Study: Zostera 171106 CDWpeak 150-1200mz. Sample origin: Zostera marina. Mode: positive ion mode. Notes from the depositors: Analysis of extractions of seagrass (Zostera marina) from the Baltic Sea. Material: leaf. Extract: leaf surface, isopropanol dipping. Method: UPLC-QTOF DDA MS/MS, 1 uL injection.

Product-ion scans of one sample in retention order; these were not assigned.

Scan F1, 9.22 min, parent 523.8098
10-30%: 385.3053 | 30-70%: 157.0831 / 183.0713 / 236.1763 / 251.2536 / 269.2448 / 295.1506 / 327.2000 / 334.2077 / 393.4205 / 401.1356 / 441.8102 / 451.3043 / 479.3287 / 485.3658 | >70%: 307.2010 / 482.3006 / 500.3071

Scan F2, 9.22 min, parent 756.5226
30-70%: 428.3598 / 454.1683 / 454.3659 / 455.3577 / 473.3569 / 473.3894 / 498.4774 / 502.3560 / 503.3963 / 521.3824 / 522.3916 / 652.4847 / 652.5126 | >70%: 472.3752 / 520.3662 / 531.4082

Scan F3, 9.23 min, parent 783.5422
10-30%: 499.3755 / 499.3990 / 521.3619 / 522.3774 | 30-70%: 480.3763 / 498.3805 / 502.3523 | >70%: 520.3654

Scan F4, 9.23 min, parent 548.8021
30-70%: 164.0715 / 209.1488 / 265.2759 / 277.2771 / 296.2761 / 356.3337 / 376.3327 / 389.2001 / 389.3256 / 393.2996 / 395.2096 / 400.3065 / 424.1407 / 426.1389 / 547.2170 | >70%: 300.2965 / 391.2562 / 482.3024

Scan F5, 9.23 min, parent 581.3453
10-30%: 175.1529 / 243.1771 / 251.1771 / 256.2363 / 309.2872 / 411.2699 / 462.3672 / 562.5594 | 30-70%: 282.2866 / 283.2831 / 325.1351 / 408.2422 / 485.3683 / 519.8312 / 564.5721 | >70%: 255.2345 / 282.2736 / 283.2621

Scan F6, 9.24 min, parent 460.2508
<10%: 459.2495 | >70%: 460.3011

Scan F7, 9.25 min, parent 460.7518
30-70%: 460.8033 | >70%: 460.3008

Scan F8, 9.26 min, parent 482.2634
30-70%: 159.0003 / 179.0872 / 181.0862 / 193.1208 / 222.2352 / 251.1303 / 265.1455 / 323.1701 / 323.2066 / 325.1561 / 335.2247 / 443.2992 / 443.3244 / 444.3075 / 457.9340 / 465.3147 / 466.4059 | >70%: 323.1836

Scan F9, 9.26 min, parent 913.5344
30-70%: 152.1023 / 311.3083 / 319.1068 / 319.2246 / 354.3250 / 354.3442 / 385.1804 / 425.0991 / 451.2292 / 677.3082 / 710.2485 / 755.4952 / 783.5168 / 786.4710 / 853.5952 / 854.5623 / 894.1492 | >70%: 854.6046

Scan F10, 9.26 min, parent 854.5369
30-70%: 854.5928 | >70%: 853.5892

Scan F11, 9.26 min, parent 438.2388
<10%: 357.1527 / 358.1573 / 371.1601 / 400.1729 / 400.1920 / 401.1856 / 438.2441 | >70%: 399.1796

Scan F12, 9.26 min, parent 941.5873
30-70%: 155.1268 / 269.0692 / 347.2514 / 348.8734 / 403.2069 / 527.2874 / 587.8787 / 588.5163 / 619.2061 / 686.4910 / 750.3870 / 757.5768 / 909.6078 / 922.5949 | >70%: 282.2829 / 545.1716 / 602.0766 / 881.7988

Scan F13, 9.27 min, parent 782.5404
10-30%: 335.2252 / 475.2131 / 478.3604 / 496.3570 / 498.4018 / 510.4720 / 521.3775 / 551.4916 / 611.4478 / 707.4998 / 763.6241 / 766.6472 / 780.8391 | 30-70%: 299.1307 / 480.3751 / 520.3830 / 678.5248 | >70%: 520.3621

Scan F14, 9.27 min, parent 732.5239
10-30%: 361.3120 / 446.3692 / 446.3869 / 492.0780 / 494.3534 / 573.4985 / 579.5585 | 30-70%: 153.0557 / 446.3524 / 447.3506 / 474.3772 / 504.3761 | >70%: 522.3843

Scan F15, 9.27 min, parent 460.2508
30-70%: 183.0628 / 201.0250 / 211.1068 / 216.1618 / 223.0624 / 234.1008 / 244.2162 / 269.2413 / 281.0794 / 290.1510 / 320.1481 / 323.1872 / 385.2991 / 407.1276 / 415.8338 / 422.1803 / 423.2332 | >70%: 172.1148

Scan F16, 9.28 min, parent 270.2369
10-30%: 159.1536 | >70%: 158.1542

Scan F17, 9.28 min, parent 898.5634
30-70%: 150.0151 / 324.1399 / 398.3014 / 399.2545 / 422.1818 / 449.3607 / 451.3172 / 599.7446 / 623.2939 / 626.3687 / 643.4466 / 653.6973 / 654.4232 / 759.5087 / 770.2977 / 853.5941 | >70%: 287.1773 / 825.6793

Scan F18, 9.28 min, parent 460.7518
30-70%: 157.0998 / 175.0639 / 203.1118 / 222.1591 / 240.9926 / 253.2405 / 289.1416 / 336.0253 / 338.1983 / 339.2120 / 343.1925 / 347.3113 / 415.2852 / 425.0659 / 445.3284 | >70%: 172.1153 / 389.2699 / 417.2531

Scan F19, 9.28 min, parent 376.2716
30-70%: 167.0384 / 185.0124 / 195.1279 / 208.2450 / 243.1630 / 244.0836 / 285.1736 / 291.1149 / 295.9428 / 301.1261 / 307.2206 / 332.1628 / 332.2905 / 337.2308 / 339.1541 / 348.1885 / 361.1492 | >70%: 337.1711

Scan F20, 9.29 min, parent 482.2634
30-70%: 153.0959 / 240.1495 / 265.1382 / 274.9600 / 277.1869 / 295.3039 / 316.1777 / 340.1511 / 343.2093 / 386.3012 / 399.1841 / 419.2498 / 423.3221 / 444.3275 / 445.3331 | >70%: 313.2831 / 339.1485 / 443.3096

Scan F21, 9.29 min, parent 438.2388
<10%: 315.1566 / 349.2117 / 357.1490 / 388.1995 / 390.2654 / 401.1517 / 401.1775 / 421.3622 | 10-30%: 400.1854 | >70%: 399.1816

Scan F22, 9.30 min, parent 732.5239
30-70%: 169.0456 / 193.1993 / 200.1177 / 311.2370 / 339.1841 / 371.4304 / 378.3060 / 415.1539 / 421.3582 / 476.3435 / 587.4359 / 628.4968 / 628.5425 / 719.7513 / 720.1382 | >70%: 446.3503 / 447.3553 / 522.3865

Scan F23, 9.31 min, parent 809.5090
10-30%: 261.2134 / 396.1973 / 490.2657 / 491.2821 / 504.3624 / 507.2661 / 522.4065 / 544.2723 / 605.6172 / 806.4830 | 30-70%: 491.2596 / 504.3930 / 505.2499 / 506.3961 / 543.2991 / 545.3071 | >70%: 506.2541 / 544.3046

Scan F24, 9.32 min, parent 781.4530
10-30%: 213.1651 / 284.8056 / 349.1150 / 367.3460 / 390.9866 / 498.3731 / 503.3604 / 520.3419 / 520.3713 / 521.3794 / 534.2895 / 631.1015 / 677.4944 / 678.4887 / 679.5345 / 747.8619 | 30-70%: 677.5292 | >70%: 678.5147

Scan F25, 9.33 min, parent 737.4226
30-70%: 311.2692 / 466.3578 / 474.3816 / 496.2480 / 661.1965 / 707.4518 | >70%: 222.0930 / 489.2444 / 603.7202 / 694.0216 / 696.5706 / 737.4189

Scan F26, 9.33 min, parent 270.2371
<10%: 157.9821 / 177.1635 | >70%: 158.1545

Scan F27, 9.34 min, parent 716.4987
30-70%: 221.1337 / 221.1459 / 221.1548 / 265.1683 / 283.2578 / 339.1787 / 350.2202 / 439.3435 / 495.6774 / 649.4357 / 676.5103 | >70%: 177.1068 / 177.1145 / 197.0726 / 197.2270 / 255.2268 / 378.2230 / 397.2344

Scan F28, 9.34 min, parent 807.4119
10-30%: 243.0822 / 277.2256 / 490.2315 / 491.2628 / 492.2671 / 502.3791 / 520.3735 / 522.3813 / 522.3996 / 536.4487 / 543.2736 / 559.3127 / 590.0344 | 30-70%: 490.2542 / 543.2952 | >70%: 489.2380 / 489.2614 / 505.2450

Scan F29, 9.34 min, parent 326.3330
<10%: 217.8892 / 245.8911 / 246.8806 | 10-30%: 215.8918 / 244.8840 | 30-70%: 245.8781 | >70%: 243.8839

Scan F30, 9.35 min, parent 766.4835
30-70%: 181.0534 / 185.0820 / 211.0954 / 245.1409 / 251.2360 / 309.1421 / 339.1161 / 351.2536 / 391.2072 / 399.3238 / 424.1643 / 467.3376 / 567.4109 / 598.0726 / 612.1494 / 624.4048 / 731.5478 | >70%: 267.2425

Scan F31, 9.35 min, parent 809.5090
10-30%: 341.1749 / 395.3943 / 477.3221 / 491.2682 / 491.2842 / 517.2826 / 601.4224 / 689.2770 / 768.4081 | 30-70%: 243.0816 / 490.2503 / 490.2720 / 490.2947 / 504.3613 / 522.3866 / 544.3041 / 809.5027 | >70%: 489.2516

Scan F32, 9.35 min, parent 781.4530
10-30%: 202.0443 / 219.1011 / 325.3149 / 449.2617 / 480.3531 / 513.4281 / 571.0369 / 680.5208 / 721.5198 / 723.5101 / 735.4944 | 30-70%: 299.2787 / 498.3789 / 499.3013 / 677.5009 / 679.5067 | >70%: 677.5336 / 678.5221

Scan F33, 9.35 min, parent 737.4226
10-30%: 240.0650 / 275.2055 / 338.1407 / 395.2890 / 397.3809 / 408.7686 / 429.2577 / 471.1974 / 490.2412 / 508.3741 / 565.3130 / 694.5195 | 30-70%: 363.3902 / 392.2939 / 467.3851 / 491.2622 / 681.3508 | >70%: 737.4149

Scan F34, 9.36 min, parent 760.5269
30-70%: 293.2226 / 475.3849 / 489.3747 / 491.2558 / 506.3779 / 520.3391 / 540.3650 / 551.4987 / 573.4753 / 584.7530 / 674.5355 / 727.9998 | >70%: 474.3716 / 524.4095 / 531.4188

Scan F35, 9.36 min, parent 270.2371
<10%: 217.1903 | 10-30%: 228.2350 / 230.2477 / 254.2493 | >70%: 158.1552

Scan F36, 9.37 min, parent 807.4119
10-30%: 197.0310 / 283.2632 / 490.2421 / 490.2576 / 522.3791 / 544.3005 / 559.2936 / 640.5600 / 649.5179 / 700.5366 / 703.5345 / 791.6497 | 30-70%: 504.3768 / 505.3885 / 523.3859 / 543.3105 / 704.5352 | >70%: 489.2521

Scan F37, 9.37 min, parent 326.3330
<10%: 217.8791 / 246.8825 / 247.8782 / 284.2969 | 10-30%: 215.8881 / 244.8861 | 30-70%: 245.8805 | >70%: 243.8840

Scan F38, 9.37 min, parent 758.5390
30-70%: 474.3792 / 474.3983 | >70%: 456.3719 / 520.3700

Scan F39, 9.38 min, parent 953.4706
<10%: 347.0929 / 347.1075 / 365.1104 / 489.2677 / 543.2936 / 653.2896 / 653.3154 / 791.4526 / 793.4907 | 10-30%: 405.1364 / 489.2495 / 705.3335 / 706.3517 / 791.4807 | 30-70%: 651.3192 / 652.3071 / 705.3612 | >70%: 651.2894

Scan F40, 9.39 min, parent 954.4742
<10%: 365.1133 / 489.2500 / 543.2824 / 651.3527 / 653.3067 / 706.3359 / 707.3602 / 792.4814 | 10-30%: 405.1378 / 489.2279 / 652.3360 / 705.3272 / 705.3664 / 706.3647 / 791.4801 | 30-70%: 652.3077 / 705.3467 | >70%: 651.3044

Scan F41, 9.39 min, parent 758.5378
30-70%: 502.3594 | >70%: 474.3831 / 520.3628

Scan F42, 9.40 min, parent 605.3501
10-30%: 350.1272 / 377.2813 / 380.1046 / 475.3630 / 530.2101 | 30-70%: 267.1964 / 270.2438 / 282.2834 / 327.3234 / 457.2177 / 494.6530 / 563.5486 / 564.3321 / 591.2638 | >70%: 282.2696 / 327.3473

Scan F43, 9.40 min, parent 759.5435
10-30%: 404.3329 / 456.3625 / 503.3533 / 504.3498 / 504.3712 / 521.3860 | 30-70%: 502.3561 / 520.3528 / 520.3755 | >70%: 474.3865

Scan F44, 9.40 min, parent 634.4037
10-30%: 250.2565 / 267.2103 / 282.2814 / 283.2623 / 379.1662 / 380.1605 / 402.2423 / 421.2226 / 463.2991 / 472.2357 / 522.4265 / 529.4388 / 532.2681 / 563.3555 / 597.4750 / 627.6886 | 30-70%: 503.3609 | >70%: 310.3092

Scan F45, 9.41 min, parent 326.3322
<10%: 244.8879 / 245.8703 / 284.2853 / 284.3018 / 285.1001 | 10-30%: 215.8889 / 245.8797 / 245.8899 | >70%: 243.8844

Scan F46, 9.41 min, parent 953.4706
30-70%: 231.1807 / 369.3018 / 411.3438 / 433.2439 / 489.2545 / 535.3995 / 600.3500 / 655.5522 / 705.3246 / 706.3711 / 756.5853 / 794.4899 | >70%: 487.3304 / 651.2808 / 651.3055 / 705.3570 / 706.3408 / 791.4631

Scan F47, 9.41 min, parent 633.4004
30-70%: 201.1233 / 241.1967 / 310.3043 / 310.3229 / 327.2315 / 327.3325 / 372.2516 / 379.1539 / 397.2109 / 451.4506 / 487.2758 / 492.2491 / 574.4113 | >70%: 250.2547 / 262.2629 / 380.3602 / 477.4194 / 633.4044

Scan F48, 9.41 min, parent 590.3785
10-30%: 236.0877 / 375.2492 / 447.2934 | 30-70%: 247.2133 / 281.2915 / 282.2803 / 309.3236 / 310.3211 / 413.2745 / 447.3195 / 502.4062 / 533.2256 / 533.2570 / 533.2858 | >70%: 309.3403 / 551.3386 / 582.2780 / 590.3739

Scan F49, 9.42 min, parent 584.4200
30-70%: 151.1116 / 177.1152 / 267.0894 / 291.2571 / 439.3183 / 482.3669 / 492.4651 / 510.9012 / 542.3489 / 542.3679 / 555.3467 | >70%: 217.0593 / 284.2761 / 517.3636 / 541.4214 / 542.4305 / 576.4547 / 584.4197

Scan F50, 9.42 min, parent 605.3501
10-30%: 266.1693 / 391.2873 / 430.1852 / 437.2094 / 475.2936 / 577.3787 / 578.7305 / 594.0126 / 597.7012 | 30-70%: 236.1456 / 292.3060 / 436.3328 / 447.3174 / 477.3122 / 491.3400 | >70%: 282.2828 / 310.3127 / 327.3457

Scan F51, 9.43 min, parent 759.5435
10-30%: 305.2197 / 476.3946 / 490.3501 / 517.3962 / 520.3821 / 521.3930 / 551.3345 | 30-70%: 283.2699 / 420.2842 / 473.3777 / 474.3730 / 474.4023 / 475.3827 / 503.3987 / 589.4224 | >70%: 456.3682 / 474.3874 / 502.3629

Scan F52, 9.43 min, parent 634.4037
30-70%: 185.0798 / 204.9004 / 250.2526 / 282.2833 / 283.2671 / 310.3129 / 357.1482 / 379.1470 / 381.1469 / 393.2659 / 441.3074 / 479.2368 / 491.3369 / 491.3570 / 620.6361 / 634.4002 | >70%: 381.1677 / 463.2972

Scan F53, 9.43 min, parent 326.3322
<10%: 215.8821 / 244.8857 / 245.8694 / 284.2987 | 30-70%: 245.8824 | >70%: 243.8859

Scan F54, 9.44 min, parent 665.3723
10-30%: 309.2800 | 30-70%: 283.2743 | >70%: 283.2613 / 311.2973

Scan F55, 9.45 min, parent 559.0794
<10%: 559.3909 / 559.4210 / 559.4393 | >70%: 559.1315

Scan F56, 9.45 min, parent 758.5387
10-30%: 275.1824 | 30-70%: 456.3742 / 474.3779 / 475.3862 / 503.3860 / 520.3520 / 544.2736 / 665.9169 | >70%: 502.3617

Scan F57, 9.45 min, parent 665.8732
10-30%: 264.2680 / 282.2794 / 309.2823 / 312.2919 | 30-70%: 311.2980 | >70%: 283.2649

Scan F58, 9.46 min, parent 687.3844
30-70%: 279.0743 / 305.2123 / 357.0714 / 461.3262 / 531.4189 / 543.3917 / 544.3917 / 564.0705 / 571.4758 / 589.3007 / 620.4188 / 621.3842 / 643.5726 / 644.4136 / 665.4808 | >70%: 375.2236 / 537.4863 / 643.9327

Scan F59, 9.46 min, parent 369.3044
10-30%: 161.1265 / 219.2038 / 229.1967 / 238.9821 / 243.2105 / 257.2321 / 259.2409 / 268.0092 / 287.2778 / 355.0583 / 356.0713 | 30-70%: 161.1340 / 175.1479 / 189.1626 / 203.1785 / 215.1781 / 355.0724 | >70%: 266.9997

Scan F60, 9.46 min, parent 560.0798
30-70%: 247.1986 / 259.1700 / 270.2371 / 281.2910 / 281.3073 / 313.2745 / 405.9644 / 502.1452 / 525.4617 | >70%: 282.2913 / 433.2955 / 519.2741

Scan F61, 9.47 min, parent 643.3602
<10%: 643.5518 / 643.5905 | >70%: 643.4130

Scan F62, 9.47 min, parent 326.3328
<10%: 202.8564 / 216.8945 / 217.8863 / 244.8927 / 247.8897 / 288.1572 | 10-30%: 215.8832 / 245.8774 / 245.8872 / 247.8779 | >70%: 243.8851

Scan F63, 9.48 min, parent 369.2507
10-30%: 163.1534 / 175.1396 / 203.1783 / 203.1868 / 215.1794 / 216.1844 / 229.1948 / 233.2232 / 244.2092 / 257.2289 / 273.2626 / 287.2768 / 313.2825 / 327.2071 | 30-70%: 175.1492 / 243.2127 / 259.2480 | >70%: 161.1319

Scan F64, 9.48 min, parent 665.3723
<10%: 253.0797 / 311.2772 / 398.2783 / 407.2073 / 435.2048 / 452.2490 / 491.3598 / 496.2852 / 636.4362 | 10-30%: 264.2708 / 293.2938 / 309.2737 / 440.2039 / 552.3404 / 648.6465 / 650.6604 | 30-70%: 311.2961 | >70%: 283.2668

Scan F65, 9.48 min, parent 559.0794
30-70%: 252.1535 / 279.2011 / 299.1496 / 307.1512 / 309.2857 / 371.1666 / 385.2317 / 397.2833 / 449.4483 / 453.3065 / 488.4533 / 513.4048 / 519.2694 / 521.2278 / 522.4023 / 533.3855 | >70%: 159.1200 / 524.0046

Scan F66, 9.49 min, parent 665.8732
10-30%: 187.1062 / 251.1189 / 264.2680 / 268.2709 / 310.2908 / 311.3104 / 312.2836 / 312.3009 / 334.2118 / 424.1955 / 478.3241 / 497.2873 / 650.6277 / 651.6628 | 30-70%: 650.6550 | >70%: 283.2619 / 309.2796 / 311.2940

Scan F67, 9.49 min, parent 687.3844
10-30%: 517.4699 / 605.4832 / 614.3218 / 643.5334 | 30-70%: 265.1918 / 302.2172 / 335.2426 / 341.0384 / 355.1902 / 425.3204 / 497.4243 / 543.3969 / 557.4418 / 643.5551 / 645.3885 / 654.5828 / 668.4757 | >70%: 599.4239

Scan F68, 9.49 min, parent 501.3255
10-30%: 172.1064 / 187.1536 / 212.0597 / 259.0959 / 259.1649 / 328.1900 / 333.1964 / 346.1604 / 383.2857 / 386.2549 / 413.3096 / 416.1530 / 443.3431 / 464.3617 / 465.3523 / 467.3741 / 469.3583 | >70%: 501.3262

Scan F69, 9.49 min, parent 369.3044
10-30%: 163.1497 / 175.1395 / 179.1799 / 187.1551 / 202.1668 / 215.1726 / 244.2097 / 259.2544 / 273.2537 / 287.2723 / 331.2640 | 30-70%: 175.1480 / 189.1665 / 215.1828 / 233.2252 / 243.2144 / 257.2176 | >70%: 161.1318

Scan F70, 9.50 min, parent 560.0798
30-70%: 177.1087 / 233.1514 / 234.1967 / 269.2532 / 320.2961 / 347.2346 / 355.2581 / 389.3343 / 413.2754 / 439.8104 / 479.1082 / 479.3041 / 525.3075 / 525.4446 | >70%: 281.2955 / 433.2904

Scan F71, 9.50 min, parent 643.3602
10-30%: 211.0610 / 221.1543 / 284.2827 / 337.2680 / 362.2682 / 443.4233 / 494.2725 / 571.2594 / 600.3958 / 628.6047 | 30-70%: 292.2952 / 327.1478 / 351.2332 / 485.8576 / 585.4238 / 599.9205 | >70%: 283.2741 / 577.4008

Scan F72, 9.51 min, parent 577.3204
>70%: 282.2748 / 282.2896 / 577.3245

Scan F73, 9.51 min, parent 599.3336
>70%: 319.2302

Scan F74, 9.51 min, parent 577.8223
>70%: 282.2807
